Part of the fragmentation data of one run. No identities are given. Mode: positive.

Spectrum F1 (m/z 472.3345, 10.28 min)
80.973 : 11 | 117.955 : 15 | 133.089 : 12
155.143 : 17 | 188.958 : 11 | 215.134 : 19
220.034 : 12 | 248.034 : 15 | 270.233 : 11
304.981 : 9 | 369.142 : 20 | 406.311 : 14
430.975 : 12 | 437.048 : 15 | 470.330 : 10
472.331 : 100

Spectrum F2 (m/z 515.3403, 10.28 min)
212.978 : 47 | 385.232 : 57 | 436.979 : 75
441.798 : 43 | 444.307 : 33 | 457.343 : 49
469.330 : 100 | 472.292 : 43 | 476.991 : 43
497.343 : 31 | 512.542 : 33 | 513.265 : 82
513.303 : 45 | 513.344 : 33 | 513.421 : 61

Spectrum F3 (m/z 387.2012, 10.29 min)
88.049 : 9 | 115.968 : 7 | 158.091 : 10
206.087 : 5 | 216.916 : 14 | 225.016 : 6
226.041 : 7 | 251.176 : 7 | 252.984 : 4
283.155 : 5 | 293.073 : 6 | 341.172 : 8
341.207 : 9 | 342.188 : 7 | 343.200 : 7
371.211 : 7 | 385.262 : 31 | 387.198 : 100

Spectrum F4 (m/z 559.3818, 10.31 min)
78.976 : 5 | 87.042 : 24 | 117.092 : 4
131.095 : 5 | 145.085 : 6 | 152.845 : 4
176.977 : 4 | 204.132 : 4 | 219.145 : 5
223.117 : 7 | 261.154 : 4 | 281.051 : 4
311.301 : 7 | 319.214 : 4 | 357.079 : 4
372.104 : 4 | 465.225 : 4 | 515.316 : 11
516.326 : 4 | 557.413 : 4 | 557.525 : 4
559.382 : 100

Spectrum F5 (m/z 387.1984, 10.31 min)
90.971 : 3 | 117.093 : 3 | 175.151 : 2
219.121 : 3 | 284.145 : 2 | 286.001 : 4
333.110 : 4 | 339.347 : 7 | 341.193 : 13
385.263 : 14 | 387.199 : 100

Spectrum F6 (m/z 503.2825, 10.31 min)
148.010 : 2 | 200.061 : 4 | 231.018 : 2
241.107 : 4 | 289.185 : 3 | 338.285 : 3
341.196 : 4 | 357.197 : 2 | 367.278 : 3
377.201 : 3 | 400.240 : 3 | 418.993 : 3
445.219 : 3 | 456.319 : 2 | 457.265 : 13
487.691 : 3 | 488.524 : 4 | 500.306 : 5
501.332 : 7 | 501.371 : 6 | 503.284 : 100

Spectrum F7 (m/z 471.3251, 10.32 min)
166.072 : 4 | 179.140 : 3 | 233.159 : 2
255.118 : 4 | 257.130 : 3 | 276.951 : 3
364.162 : 5 | 399.313 : 4 | 424.378 : 5
433.952 : 3 | 439.193 : 3 | 449.720 : 2
468.256 : 7 | 468.348 : 3 | 468.549 : 6
469.246 : 3 | 469.340 : 7 | 469.389 : 3
469.420 : 3 | 471.329 : 100

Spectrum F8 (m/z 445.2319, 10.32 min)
81.068 : 15 | 107.047 : 22 | 214.036 : 16
225.199 : 17 | 226.954 : 12 | 277.102 : 15
285.047 : 22 | 341.193 : 18 | 352.682 : 19
385.297 : 13 | 399.236 : 33 | 400.241 : 16
423.133 : 26 | 443.184 : 21 | 443.298 : 100
443.339 : 91

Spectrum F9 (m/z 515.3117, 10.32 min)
85.102 : 10 | 87.044 : 7 | 88.076 : 10
146.046 : 6 | 163.036 : 11 | 177.111 : 9
199.978 : 10 | 255.254 : 8 | 284.289 : 9
353.169 : 8 | 370.229 : 15 | 386.981 : 7
436.033 : 10 | 449.246 : 16 | 468.366 : 8
469.322 : 10 | 489.809 : 8 | 495.996 : 7
512.485 : 15 | 513.326 : 17 | 513.780 : 10
515.316 : 100

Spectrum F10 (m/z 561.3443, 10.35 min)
135.115 : 5 | 177.095 : 4 | 186.125 : 7
215.170 : 4 | 279.233 : 5 | 310.320 : 16
327.339 : 5 | 341.198 : 5 | 389.251 : 4
390.958 : 4 | 395.149 : 5 | 457.292 : 6
473.263 : 5 | 515.310 : 9 | 516.318 : 8
541.063 : 6 | 545.609 : 6 | 558.994 : 6
559.381 : 89 | 559.476 : 8 | 559.520 : 73
561.337 : 100

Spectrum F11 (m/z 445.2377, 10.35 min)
88.041 : 6 | 170.050 : 3 | 199.040 : 3
204.993 : 4 | 286.999 : 4 | 341.196 : 3
353.677 : 5 | 389.703 : 4 | 399.239 : 11
400.233 : 6 | 401.230 : 4 | 401.342 : 5
442.731 : 5 | 443.299 : 14 | 443.333 : 12
445.240 : 100

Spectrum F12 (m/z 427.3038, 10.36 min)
140.067 : 6 | 190.903 : 6 | 203.939 : 8
250.965 : 6 | 267.145 : 4 | 278.710 : 5
301.128 : 6 | 311.168 : 6 | 333.074 : 6
341.192 : 6 | 368.186 : 6 | 386.993 : 6
424.946 : 5 | 425.273 : 5 | 427.299 : 100

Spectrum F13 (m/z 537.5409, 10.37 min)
149.138 : 8 | 158.965 : 6 | 182.112 : 7
211.065 : 5 | 242.288 : 5 | 254.245 : 6
256.267 : 5 | 271.150 : 5 | 281.302 : 11
282.282 : 100 | 283.281 : 16 | 299.304 : 9
300.304 : 5 | 301.038 : 5 | 382.824 : 6
417.224 : 5 | 421.093 : 6 | 468.969 : 5
471.795 : 8 | 500.965 : 5 | 535.493 : 6
537.535 : 16

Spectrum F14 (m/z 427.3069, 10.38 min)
165.093 : 6 | 184.883 : 6 | 190.892 : 8
295.135 : 5 | 353.197 : 6 | 356.942 : 7
358.990 : 5 | 363.074 : 6 | 385.943 : 4
386.981 : 6 | 399.279 : 8 | 409.282 : 9
425.218 : 22 | 427.301 : 100

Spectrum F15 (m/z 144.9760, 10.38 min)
121.966 : 100 | 123.963 : 5 | 131.962 : 22

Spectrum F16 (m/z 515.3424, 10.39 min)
84.043 : 72 | 90.975 : 76 | 187.046 : 76
283.273 : 90 | 444.943 : 83 | 466.960 : 72
469.331 : 69 | 500.387 : 100 | 513.194 : 62

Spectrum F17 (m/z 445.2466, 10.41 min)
206.121 : 14 | 295.234 : 18 | 341.192 : 11
342.009 : 19 | 399.239 : 70 | 442.434 : 13
443.298 : 36 | 443.335 : 100

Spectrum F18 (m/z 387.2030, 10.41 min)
89.060 : 4 | 216.911 : 4 | 341.191 : 15
342.208 : 3 | 385.256 : 34 | 387.199 : 100

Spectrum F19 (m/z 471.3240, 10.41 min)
131.043 : 56 | 136.121 : 50 | 211.095 : 44
251.050 : 39 | 257.135 : 59 | 403.006 : 37
425.308 : 33 | 428.007 : 50 | 455.328 : 44
469.206 : 44 | 469.471 : 100

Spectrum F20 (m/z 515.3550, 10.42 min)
157.113 : 37 | 171.138 : 31 | 221.117 : 47
256.268 : 26 | 257.268 : 37 | 276.148 : 37
299.069 : 40 | 311.186 : 36 | 315.194 : 43
318.911 : 39 | 411.276 : 54 | 411.317 : 36
413.397 : 30 | 469.318 : 39 | 497.000 : 40
499.495 : 41 | 512.373 : 34 | 512.411 : 26
512.467 : 36 | 512.505 : 100 | 513.418 : 39
513.511 : 53

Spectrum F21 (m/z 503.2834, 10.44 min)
87.045 : 4 | 145.020 : 4 | 158.965 : 4
172.979 : 4 | 218.918 : 6 | 224.173 : 4
275.117 : 5 | 281.226 : 6 | 288.815 : 4
387.218 : 5 | 409.095 : 5 | 430.440 : 4
433.019 : 6 | 437.205 : 8 | 457.280 : 7
459.278 : 4 | 497.840 : 4 | 500.442 : 4
501.005 : 4 | 501.315 : 7 | 501.378 : 12
503.284 : 100

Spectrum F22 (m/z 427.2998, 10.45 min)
123.054 : 7 | 226.956 : 9 | 337.202 : 8
357.201 : 6 | 385.189 : 5 | 386.984 : 6
397.231 : 6 | 411.002 : 4 | 425.190 : 4
425.231 : 6 | 425.300 : 4 | 427.304 : 100

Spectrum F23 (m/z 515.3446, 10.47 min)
125.133 : 6 | 185.008 : 5 | 233.193 : 7
257.279 : 4 | 271.151 : 4 | 277.172 : 4
283.259 : 5 | 311.293 : 5 | 318.273 : 7
320.111 : 5 | 327.230 : 5 | 344.107 : 6
391.281 : 4 | 407.013 : 4 | 445.228 : 4
467.342 : 6 | 470.329 : 12 | 471.867 : 4
473.272 : 4 | 512.452 : 6 | 513.348 : 5
515.352 : 100

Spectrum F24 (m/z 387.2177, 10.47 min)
80.946 : 9 | 133.086 : 12 | 219.025 : 13
225.045 : 13 | 253.177 : 28 | 318.205 : 11
323.132 : 9 | 341.197 : 100 | 345.005 : 11
385.257 : 75 | 385.297 : 19

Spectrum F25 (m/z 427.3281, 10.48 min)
90.978 : 56 | 122.989 : 100 | 129.984 : 51
138.055 : 84 | 162.994 : 44 | 231.170 : 93
242.281 : 51 | 250.989 : 47 | 379.084 : 65

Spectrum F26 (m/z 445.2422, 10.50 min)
90.979 : 6 | 140.973 : 5 | 254.794 : 4
275.694 : 6 | 312.293 : 4 | 326.279 : 5
330.854 : 3 | 339.097 : 3 | 340.058 : 9
374.983 : 7 | 399.233 : 19 | 400.251 : 7
443.275 : 11 | 443.333 : 21 | 445.239 : 100

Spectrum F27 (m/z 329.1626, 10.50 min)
90.976 : 8 | 158.968 : 19 | 190.906 : 5
229.126 : 5 | 230.897 : 7 | 240.272 : 5
268.298 : 6 | 283.150 : 12 | 284.290 : 5
327.208 : 12 | 327.289 : 6 | 329.159 : 100

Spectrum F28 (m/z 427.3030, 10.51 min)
120.056 : 4 | 133.086 : 6 | 263.121 : 5
268.128 : 8 | 313.252 : 4 | 342.927 : 5
359.071 : 4 | 362.086 : 3 | 425.290 : 6
427.303 : 100

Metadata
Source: Homo sapiens
Instrument: maXis impact HD
Extract: 90% ethanol-water
Method: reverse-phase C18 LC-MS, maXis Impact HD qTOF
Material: stool (fecal swab)
Dataset: American Gut Phase 1 - Metabolomics
Repository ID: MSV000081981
